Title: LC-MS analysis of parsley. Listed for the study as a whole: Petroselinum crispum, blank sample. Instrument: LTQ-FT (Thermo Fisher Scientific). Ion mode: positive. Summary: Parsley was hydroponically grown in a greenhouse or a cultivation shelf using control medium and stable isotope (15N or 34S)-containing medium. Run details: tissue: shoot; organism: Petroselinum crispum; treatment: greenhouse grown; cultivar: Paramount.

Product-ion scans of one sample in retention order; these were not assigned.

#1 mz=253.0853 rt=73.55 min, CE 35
major (above 50% of base peak)	150.9974
moderate (15-50%)	238.1238
minor (below 15%)	102.9103 / 105.0323 / 106.8590 / 122.9907 / 129.0081 / 152.1001 / 165.1182 / 167.0966 / 168.8742 / 178.9905 / 181.0084 / 182.1047 / 185.1280 / 197.0259 / 211.1828 / 225.1339 / 251.2132

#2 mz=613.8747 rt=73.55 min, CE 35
major (above 50% of base peak)	567.1594 / 595.4439 / 596.1328
moderate (15-50%)	220.8399 / 253.1694 / 271.1498 / 315.1589 / 361.0153 / 361.6747 / 369.3774 / 374.8393 / 383.4141 / 401.3116 / 419.0739 / 441.3725 / 464.4581 / 467.4328 / 479.2950 / 486.9691 / 499.3298 / 505.4128 / 525.3253 / 537.2348 / 553.2649 / 565.0940 / 568.1111 / 569.3589 / 594.3987

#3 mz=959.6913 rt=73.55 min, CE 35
major (above 50% of base peak)	667.4332 / 795.4829 / 899.4130 / 940.8453
moderate (15-50%)	380.8657 / 476.9352 / 479.5305 / 655.4732 / 681.3578 / 702.9666 / 706.1058 / 706.9706 / 727.1332 / 771.4796 / 797.4632 / 812.4007 / 825.6008 / 827.1139 / 861.5266 / 882.9731 / 884.2247 / 915.3370

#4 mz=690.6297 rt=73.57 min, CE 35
major (above 50% of base peak)	420.3511 / 672.3115
moderate (15-50%)	253.1440 / 295.0186 / 313.2508 / 325.2386 / 359.2164 / 402.2638 / 418.9363 / 424.5005 / 489.4108 / 515.0835 / 527.1769 / 540.3687 / 543.4010 / 544.3274 / 555.3428 / 573.6660 / 575.5376 / 619.1472 / 621.6394 / 632.2657 / 644.3671 / 646.2855
minor (below 15%)	337.0898 / 509.8274 / 535.7545 / 613.3023

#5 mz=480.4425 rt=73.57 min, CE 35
major (above 50% of base peak)	423.2024 / 462.2844 / 463.3893
moderate (15-50%)	177.0248 / 190.9425 / 251.1277 / 277.2953 / 308.3773 / 322.1168 / 325.1521 / 337.3194 / 348.2031 / 351.3419 / 384.1547 / 392.0838 / 393.3741 / 420.5019 / 452.1261
minor (below 15%)	175.2158 / 184.0490 / 203.1242 / 254.0896 / 309.2672 / 327.2676 / 378.1323 / 390.3480 / 421.3992 / 466.3158

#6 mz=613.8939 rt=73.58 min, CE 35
major (above 50% of base peak)	555.4627 / 595.2487 / 596.1031
moderate (15-50%)	361.1077 / 367.3597 / 369.4459 / 377.8926 / 406.1968 / 427.3034 / 432.7193 / 439.2617 / 499.3312 / 553.1324 / 554.3599 / 567.5640 / 568.3616 / 581.2871 / 582.3640
minor (below 15%)	209.1672 / 267.1384 / 429.4889 / 438.2132 / 451.2618 / 468.3629 / 511.3805 / 539.1714 / 566.4643 / 570.6003

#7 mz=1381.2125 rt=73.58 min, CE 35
major (above 50% of base peak)	569.4215 / 880.5356 / 1056.8691
moderate (15-50%)	1218.2242 / 1293.7239

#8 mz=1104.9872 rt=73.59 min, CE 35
major (above 50% of base peak)	942.2086
moderate (15-50%)	603.0854 / 812.4170 / 852.4546 / 867.3441 / 1069.2769
minor (below 15%)	585.9794 / 940.3375 / 970.3450 / 985.2800

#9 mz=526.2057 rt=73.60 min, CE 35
major (above 50% of base peak)	399.2059 / 400.1838
moderate (15-50%)	411.2979 / 466.3876 / 490.5015 / 508.4158
minor (below 15%)	239.1759 / 284.3425 / 293.1417 / 297.2343 / 307.3575 / 311.2941 / 331.2178 / 348.0460 / 354.9643 / 357.1978 / 365.2972 / 394.0931 / 401.9645 / 407.1675 / 413.3337 / 418.9596 / 424.8591 / 435.1828 / 452.2556 / 468.2634 / 479.4335 / 507.7520

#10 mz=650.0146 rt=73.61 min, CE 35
major (above 50% of base peak)	398.0024
moderate (15-50%)	524.2304
minor (below 15%)	271.0645 / 308.0826 / 352.0551 / 591.4497 / 603.9489 / 617.6753 / 621.8322 / 630.7383 / 632.5745

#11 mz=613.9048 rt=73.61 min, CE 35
major (above 50% of base peak)	595.2571
moderate (15-50%)	344.2178 / 361.0782 / 385.3062 / 465.4743 / 525.4135 / 553.4202 / 555.3831 / 568.1694 / 596.1190
minor (below 15%)	253.0477 / 277.0278 / 295.1713 / 316.3714 / 326.0674 / 347.1544 / 349.1369 / 355.0793 / 383.2512 / 423.3092 / 425.5026 / 428.1697 / 440.2613 / 483.7715 / 485.5141 / 527.2006 / 552.3619 / 556.3330

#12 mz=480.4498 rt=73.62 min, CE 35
major (above 50% of base peak)	462.5213 / 463.3424
moderate (15-50%)	334.0623 / 335.1873 / 363.2336 / 378.3018 / 391.0217 / 391.7581 / 416.1899 / 419.4208 / 421.4101 / 423.5086 / 434.9052 / 436.7204
minor (below 15%)	228.0171 / 248.9543 / 252.8919 / 275.1646 / 289.3172 / 295.2932 / 311.1809 / 318.3102 / 350.9393 / 393.0995 / 422.4574 / 424.2069 / 434.0750 / 448.5376
